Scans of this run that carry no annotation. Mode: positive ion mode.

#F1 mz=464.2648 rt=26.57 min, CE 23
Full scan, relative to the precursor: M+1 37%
m=60.9149;h=89 m=60.9855;h=86 m=64.0387;h=100 m=93.1314;h=94 m=189.1415;h=94 m=418.6721;h=98

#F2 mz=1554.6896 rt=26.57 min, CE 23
m=233.7144;h=91 m=446.2184;h=100 m=954.8266;h=93 m=1050.1388;h=86

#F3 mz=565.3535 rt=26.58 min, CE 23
m=181.1622;h=79 m=314.9855;h=81 m=552.5204;h=100

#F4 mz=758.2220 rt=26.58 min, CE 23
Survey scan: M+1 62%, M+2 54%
m=99.1364;h=5 m=120.0601;h=4 m=149.0450;h=14 m=167.0555;h=13 m=184.0733;h=23 m=221.0852;h=12 m=225.0427;h=9 m=239.0953;h=18 m=281.0505;h=37 m=295.1029;h=8 m=299.0616;h=100 m=341.0188;h=8 m=355.0697;h=46 m=355.0920;h=5 m=359.0284;h=46 m=369.1205;h=7 m=393.4155;h=4 m=415.0369;h=42 m=429.0888;h=49 m=503.1071;h=63 m=706.6105;h=4 m=749.2714;h=4 m=758.2213;h=7

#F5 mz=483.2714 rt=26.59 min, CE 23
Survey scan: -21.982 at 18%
m=70.3535;h=36 m=78.5662;h=33 m=89.0597;h=56 m=107.2049;h=30 m=119.3690;h=28 m=133.0859;h=70 m=133.4305;h=31 m=142.3883;h=27 m=151.4525;h=32 m=165.3293;h=32 m=467.3583;h=100

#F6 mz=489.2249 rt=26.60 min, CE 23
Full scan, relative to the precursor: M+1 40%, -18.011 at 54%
m=54.9080;h=2 m=80.9810;h=2 m=99.9899;h=2 m=124.9188;h=2 m=418.9953;h=4 m=421.3474;h=3 m=489.2247;h=100

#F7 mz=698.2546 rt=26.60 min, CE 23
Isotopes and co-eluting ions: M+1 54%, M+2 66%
m=80.9816;h=31 m=84.0586;h=35 m=221.0845;h=78 m=239.0954;h=31 m=269.1319;h=26 m=295.1032;h=100 m=309.7030;h=27 m=324.9882;h=30 m=369.1216;h=87 m=378.6774;h=30 m=422.3545;h=34 m=474.8436;h=32

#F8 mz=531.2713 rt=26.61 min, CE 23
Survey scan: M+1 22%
m=62.6709;h=4 m=74.8306;h=5 m=75.3638;h=5 m=82.6037;h=5 m=83.8316;h=4 m=96.4901;h=4 m=121.7980;h=5 m=165.9635;h=4 m=185.8742;h=5 m=217.4620;h=4 m=266.5023;h=4 m=531.2722;h=100

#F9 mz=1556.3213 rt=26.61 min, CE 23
m=181.1906;h=87 m=208.6506;h=91 m=339.6548;h=84 m=345.2036;h=85 m=354.3225;h=80 m=632.2489;h=94 m=747.2449;h=80 m=808.6540;h=81 m=841.4927;h=100 m=1184.8467;h=78

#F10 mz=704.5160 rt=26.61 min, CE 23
m=89.0599;h=86 m=97.1003;h=39 m=125.8434;h=27 m=133.0864;h=100 m=177.1122;h=65 m=184.0728;h=38 m=221.1383;h=36 m=304.9258;h=34 m=602.6753;h=32 m=648.9644;h=33

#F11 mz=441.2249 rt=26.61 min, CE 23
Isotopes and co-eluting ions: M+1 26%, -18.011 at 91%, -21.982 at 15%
m=88.8653;h=2 m=99.0168;h=2 m=118.0872;h=2 m=186.8355;h=2 m=193.9442;h=2 m=212.2629;h=2 m=357.3844;h=2 m=437.8815;h=2 m=441.2244;h=100

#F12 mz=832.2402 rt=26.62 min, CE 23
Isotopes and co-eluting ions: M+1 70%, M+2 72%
m=132.8597;h=6 m=142.0624;h=6 m=221.0842;h=9 m=239.0957;h=11 m=281.0517;h=11 m=299.0624;h=20 m=355.0698;h=100 m=359.0284;h=11 m=403.9075;h=7 m=415.0370;h=18 m=429.0894;h=15 m=503.1086;h=8 m=539.2094;h=7 m=762.4700;h=7

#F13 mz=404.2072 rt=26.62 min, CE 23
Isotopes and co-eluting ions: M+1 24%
m=82.0536;h=85 m=111.0039;h=100 m=179.8172;h=78 m=276.7397;h=86

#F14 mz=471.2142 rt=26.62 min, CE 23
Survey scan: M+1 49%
m=77.0579;h=3 m=115.9557;h=3 m=193.9926;h=4 m=389.9385;h=4 m=471.2141;h=100

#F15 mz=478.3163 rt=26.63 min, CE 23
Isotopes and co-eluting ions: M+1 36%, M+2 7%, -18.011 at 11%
m=103.9813;h=99 m=117.8812;h=94 m=120.9080;h=88 m=351.3212;h=100 m=383.1150;h=96

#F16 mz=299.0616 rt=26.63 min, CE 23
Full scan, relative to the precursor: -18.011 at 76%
m=110.8709;h=23 m=225.1275;h=100 m=258.2954;h=26 m=299.0610;h=66

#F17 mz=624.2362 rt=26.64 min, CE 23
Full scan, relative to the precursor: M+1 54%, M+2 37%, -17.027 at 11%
m=121.3531;h=60 m=126.3055;h=100 m=126.7448;h=64 m=140.4200;h=71 m=195.3119;h=67 m=302.5084;h=66 m=365.5574;h=75 m=371.4504;h=78 m=402.8339;h=69 m=425.9630;h=74

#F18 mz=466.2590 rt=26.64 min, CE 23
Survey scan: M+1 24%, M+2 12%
m=51.2917;h=75 m=81.6996;h=100 m=89.1978;h=95 m=143.8075;h=80 m=160.2141;h=85 m=161.4608;h=81 m=321.9912;h=86 m=337.0364;h=85 m=425.2459;h=100

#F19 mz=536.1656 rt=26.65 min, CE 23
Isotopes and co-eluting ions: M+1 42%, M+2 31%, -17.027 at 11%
m=70.0754;h=25 m=202.0889;h=46 m=281.0502;h=35 m=299.0620;h=100 m=320.2953;h=25 m=335.6879;h=30 m=415.0363;h=46 m=503.1054;h=38

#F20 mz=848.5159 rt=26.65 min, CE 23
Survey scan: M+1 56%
m=89.0598;h=64 m=105.0700;h=87 m=133.0860;h=100 m=177.1120;h=43 m=225.1274;h=49 m=373.2169;h=40 m=475.6551;h=41 m=510.7700;h=42 m=526.2174;h=46 m=677.9880;h=41 m=755.8484;h=46 m=759.5373;h=46

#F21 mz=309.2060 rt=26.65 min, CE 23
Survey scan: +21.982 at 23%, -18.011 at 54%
m=119.9971;h=56 m=170.8938;h=75 m=174.0464;h=70 m=202.0658;h=100 m=289.0924;h=57 m=306.0779;h=58 m=309.2047;h=99

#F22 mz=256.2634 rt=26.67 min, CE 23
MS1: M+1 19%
m=256.2633;h=100

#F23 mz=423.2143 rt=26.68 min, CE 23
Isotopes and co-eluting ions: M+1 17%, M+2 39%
m=89.0594;h=4 m=133.0859;h=4 m=177.1113;h=2 m=423.2140;h=100

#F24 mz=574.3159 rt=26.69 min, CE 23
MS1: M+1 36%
m=105.0699;h=100 m=160.8934;h=68 m=183.9025;h=78 m=401.8313;h=92 m=568.8618;h=84

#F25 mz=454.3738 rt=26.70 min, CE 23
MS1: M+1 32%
m=89.0597;h=86 m=164.1896;h=64 m=203.0701;h=54 m=311.7459;h=63 m=437.3469;h=100

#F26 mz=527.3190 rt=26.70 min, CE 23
m=89.0597;h=95 m=177.1122;h=51 m=255.1051;h=42 m=302.2654;h=45 m=327.2008;h=100 m=328.6913;h=41

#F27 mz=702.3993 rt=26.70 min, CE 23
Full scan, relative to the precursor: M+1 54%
m=79.0439;h=45 m=80.9478;h=47 m=82.9601;h=51 m=89.0595;h=57 m=96.9968;h=45 m=133.0858;h=100 m=148.9648;h=49 m=169.8796;h=46 m=177.1117;h=54 m=463.8639;h=51 m=493.2602;h=53 m=503.3057;h=69 m=541.3428;h=48

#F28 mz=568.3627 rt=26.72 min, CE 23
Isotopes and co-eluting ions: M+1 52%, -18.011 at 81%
m=81.9102;h=84 m=151.8753;h=83 m=235.2429;h=100 m=324.9029;h=82

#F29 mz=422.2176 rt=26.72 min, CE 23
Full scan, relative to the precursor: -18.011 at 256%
m=62.0696;h=83 m=105.9815;h=100 m=148.0283;h=82 m=198.1963;h=97 m=312.3386;h=96

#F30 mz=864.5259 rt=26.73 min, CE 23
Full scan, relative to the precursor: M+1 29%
m=97.0851;h=35 m=103.9750;h=35 m=104.9319;h=34 m=105.0701;h=44 m=107.9675;h=38 m=133.0860;h=100 m=296.8592;h=38 m=387.7671;h=38 m=586.7604;h=40 m=618.1468;h=38 m=627.8450;h=34 m=662.8174;h=37

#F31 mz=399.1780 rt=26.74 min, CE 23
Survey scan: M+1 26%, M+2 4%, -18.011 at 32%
m=53.8931;h=1 m=53.9912;h=1 m=57.9774;h=1 m=83.0457;h=1 m=96.9235;h=1 m=116.1069;h=1 m=134.1175;h=3 m=380.3542;h=1 m=381.3549;h=1 m=399.1776;h=100

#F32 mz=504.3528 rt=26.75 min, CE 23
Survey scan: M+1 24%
m=181.0997;h=56 m=184.1425;h=54 m=299.0619;h=87 m=300.0645;h=93 m=408.9060;h=51 m=416.0379;h=100 m=417.0341;h=64

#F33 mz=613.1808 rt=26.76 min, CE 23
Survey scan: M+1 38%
m=100.0211;h=24 m=212.0742;h=24 m=355.0697;h=66 m=356.0697;h=50 m=357.0676;h=66 m=358.0675;h=100 m=368.8499;h=25 m=567.7190;h=31 m=613.1844;h=27

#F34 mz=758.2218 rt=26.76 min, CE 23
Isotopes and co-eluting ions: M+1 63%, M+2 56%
m=149.0452;h=10 m=167.0561;h=8 m=184.0738;h=14 m=221.0847;h=16 m=225.0433;h=13 m=239.0950;h=19 m=281.0510;h=34 m=295.1034;h=10 m=299.0618;h=100 m=341.0185;h=9 m=355.0699;h=42 m=359.0289;h=33 m=368.0497;h=5 m=415.0373;h=36 m=429.0886;h=54 m=475.0037;h=4 m=503.1075;h=51 m=758.2192;h=6

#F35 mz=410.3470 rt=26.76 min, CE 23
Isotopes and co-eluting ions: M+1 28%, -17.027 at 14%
m=70.0266;h=82 m=140.0818;h=97 m=298.3127;h=86 m=366.4535;h=88 m=378.3487;h=100 m=405.8195;h=92

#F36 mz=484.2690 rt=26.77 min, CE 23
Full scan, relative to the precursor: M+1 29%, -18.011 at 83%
m=120.9195;h=11 m=133.0859;h=16 m=140.8817;h=10 m=147.0361;h=12 m=148.0508;h=14 m=214.1751;h=12 m=299.9101;h=13 m=320.6787;h=12 m=359.9277;h=14 m=420.1976;h=13 m=428.4310;h=11 m=437.3190;h=12 m=484.2746;h=100

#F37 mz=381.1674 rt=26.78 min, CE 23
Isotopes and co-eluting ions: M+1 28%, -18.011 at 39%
m=50.0410;h=2 m=70.8804;h=2 m=349.0231;h=2 m=381.1670;h=100

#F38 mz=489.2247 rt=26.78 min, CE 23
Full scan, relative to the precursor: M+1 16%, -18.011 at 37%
m=56.0165;h=2 m=87.1095;h=3 m=107.9571;h=2 m=177.8733;h=3 m=340.0131;h=3 m=399.8756;h=3 m=489.2254;h=100

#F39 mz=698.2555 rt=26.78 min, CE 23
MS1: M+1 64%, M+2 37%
m=154.9445;h=48 m=163.2077;h=43 m=222.0944;h=49 m=225.0430;h=71 m=239.0951;h=52 m=295.1027;h=80 m=369.1221;h=100 m=392.0317;h=45 m=614.7672;h=61 m=646.3882;h=48

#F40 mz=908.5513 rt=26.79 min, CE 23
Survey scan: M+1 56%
m=96.9384;h=47 m=105.0700;h=100 m=107.9667;h=49 m=116.9731;h=48 m=133.0862;h=72 m=142.1019;h=41 m=155.9501;h=51 m=166.8529;h=43 m=264.2940;h=44 m=329.1915;h=84 m=545.6014;h=47

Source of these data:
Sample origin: Homo sapiens
Mass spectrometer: Thermo Orbitrap Exploris 240
Sample: treatment: HCMV infection (TB40/E-GFP); time: 48 hours post infection; strain: HFF-hTERT fibroblasts; material: cultured fibroblast cells; sample source: Primary human fibroblast cells (HFF)
Dataset: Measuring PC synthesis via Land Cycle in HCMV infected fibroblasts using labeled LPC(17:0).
